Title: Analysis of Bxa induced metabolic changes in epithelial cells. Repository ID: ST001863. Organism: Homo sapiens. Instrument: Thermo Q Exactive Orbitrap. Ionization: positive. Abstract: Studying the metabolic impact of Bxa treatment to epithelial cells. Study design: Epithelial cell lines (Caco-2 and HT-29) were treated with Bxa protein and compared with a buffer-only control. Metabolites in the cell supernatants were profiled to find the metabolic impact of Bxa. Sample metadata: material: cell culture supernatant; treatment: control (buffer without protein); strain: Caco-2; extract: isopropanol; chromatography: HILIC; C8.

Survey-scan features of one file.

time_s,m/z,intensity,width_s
114,183.078,6.1e5,2
114,286.274,5.8e5,2
114,258.243,4.6e5,2
114,192.102,3.8e5,2
114,217.107,3.7e5,5
114,526.432,2.5e5,2
114,482.406,2.4e5,2
119,262.180,7.2e5,10
119,330.301,2.8e5,9
120,283.050,3.1e5,11
120,336.054,3.1e5,11
120,177.044,3.0e5,10
120,288.290,2.9e5,10
120,709.074,4.8e5,11
120,340.048,4.7e5,11
120,287.044,2.9e5,11
120,713.068,1.2e6,11
120,711.071,9.6e5,11
120,338.051,5.9e5,11
120,717.062,5.3e5,10
120,285.047,4.6e5,11
120,179.041,2.7e5,11
126,367.133,2.4e6,6
131,196.170,2.2e5,26
131,198.185,3.4e5,35
132,336.110,2.9e5,9
134,217.107,4.8e5,4
134,235.118,2.9e5,3
135,438.379,2.1e5,4
135,228.196,2.9e6,2
135,286.274,3.2e5,2
136,226.180,2.8e6,2
136,244.191,2.6e6,2
136,258.243,4.1e5,2
136,369.080,2.2e5,2
136,355.064,5.3e6,10
136,212.165,3.0e5,2
136,230.175,2.3e5,2
137,231.072,3.9e5,3
137,188.067,2.8e5,3
141,410.239,2.8e5,8
144,194.081,8.7e5,7
146,198.185,2.4e5,2
149,380.164,1.3e6,18
150,176.071,6.1e6,4
151,335.106,3.6e7,14
151,160.043,2.2e7,14
151,176.071,8.1e6,3
151,357.088,3.1e6,14
151,352.133,1.7e6,13
151,691.187,1.1e6,13
151,114.037,5.8e5,10
151,307.111,2.5e5,14
153,267.098,5.0e5,18
153,335.118,2.7e5,12
154,176.071,7.5e6,5
154,335.094,2.1e5,6
155,349.086,1.1e6,15
155,305.096,2.7e5,15
159,176.071,5.5e6,5
161,198.185,2.3e5,14
161,114.037,2.8e5,2
162,454.265,2.4e5,16
163,198.185,2.3e5,4
164,242.100,2.3e5,4
165,161.046,3.0e5,2
166,198.185,2.4e5,3
167,220.118,1.7e7,5
168,220.118,2.0e7,2
168,202.107,4.2e5,11
168,242.100,4.9e5,8
171,160.043,1.5e6,6
178,176.071,2.3e5,6
184,318.136,2.7e5,16
188,198.185,3.0e5,99
189,498.291,3.5e5,20
190,86.060,2.8e5,13
193,114.091,1.2e6,2
197,114.091,2.2e6,10
203,114.091,1.5e6,2
206,114.091,9.4e5,4
207,137.046,2.2e5,13
209,251.078,3.2e5,21
210,123.055,1.9e6,2
210,123.055,2.4e6,1
211,425.138,3.7e5,23
213,123.055,9.0e6,2
213,124.059,6.3e5,2
214,123.055,1.1e7,2
217,153.041,2.5e5,18
217,123.055,1.3e7,3
218,123.055,1.2e7,3
220,151.096,2.3e5,2
221,123.055,9.7e6,3
224,123.055,8.1e6,4
229,151.096,4.3e5,15
232,179.041,2.4e5,64
237,123.055,4.8e5,2
242,245.077,3.3e5,16
243,123.055,2.3e5,4
251,195.123,6.2e5,13
251,160.043,5.3e5,4
253,169.036,2.4e5,9
253,713.067,1.3e6,107
254,715.064,1.0e6,104
256,709.073,5.6e5,103
256,283.050,3.5e5,61
257,285.047,5.8e5,62
260,711.070,1.1e6,104
260,338.051,7.7e5,67
260,336.054,3.7e5,70
260,719.059,2.4e5,106
260,169.036,2.3e5,5
260,446.054,2.3e5,62
262,552.061,2.2e5,57
262,340.048,6.2e5,70
262,342.045,2.5e5,66
265,177.044,3.9e5,55
265,179.041,3.8e5,51
267,198.185,2.2e5,7
268,177.044,3.8e5,5
270,309.127,6.0e6,12
272,323.106,2.1e6,14
272,325.122,5.8e5,14
273,177.044,3.5e5,5
274,150.055,3.8e5,2
275,150.055,4.3e5,2
279,177.044,3.5e5,7
282,358.332,5.2e5,11
282,198.185,2.1e5,2
282,330.301,1.3e6,12
282,239.149,2.9e5,9
282,377.146,2.7e5,9
283,316.321,5.0e6,13
283,262.180,1.4e6,23
283,288.290,1.2e7,15
284,150.055,9.4e5,6
285,168.066,1.1e6,8
289,198.097,1.7e6,10
289,180.087,4.4e5,13
294,137.046,1.1e6,6
294,158.027,2.2e5,2
297,215.093,3.2e5,58
298,172.956,2.2e5,2
298,89.507,2.1e5,1
299,158.027,2.5e5,50
300,214.090,2.9e6,60
304,381.112,1.3e6,9
306,203.053,8.1e5,28
306,403.094,5.4e5,9
306,426.170,3.9e5,9
306,263.074,3.6e5,13
306,152.057,3.4e5,6
308,298.115,6.2e5,10
311,300.202,3.2e5,8
311,283.175,2.2e5,8
313,196.170,2.3e5,13
317,141.959,7.7e5,2
317,182.985,3.0e5,2
317,172.956,2.9e5,2
317,113.964,2.4e5,1
317,89.507,2.1e5,2
320,198.185,3.4e5,75
321,190.050,4.9e5,3
322,122.096,3.0e5,64
324,244.079,3.0e5,3
325,668.619,2.3e5,6
326,141.959,8.0e5,3
326,182.985,3.3e5,3
326,283.011,2.3e5,4
326,172.956,2.1e5,2
326,113.964,2.1e5,2
328,436.227,1.4e6,3
328,206.072,4.6e5,20
329,402.243,8.4e5,3
331,205.068,7.1e6,20
331,226.082,2.5e5,5
332,244.079,7.8e5,11
333,196.170,2.1e5,30
333,344.228,2.7e5,6
336,222.085,1.6e6,5
336,183.076,2.7e5,5
336,200.103,2.5e5,5
336,388.228,4.7e5,3
338,367.238,2.7e5,4
339,402.243,2.1e5,3
339,420.200,2.8e5,3
340,335.095,3.0e5,9
340,464.129,2.4e5,9
340,381.254,2.2e5,4
341,141.959,2.4e5,3
341,330.301,9.2e5,10
341,442.147,1.1e6,9
341,262.180,6.7e5,4
342,332.331,3.5e5,4
344,130.050,8.5e5,3
345,304.300,2.4e5,4
346,328.321,1.3e6,3
346,316.321,4.6e6,14
346,244.264,2.7e5,13
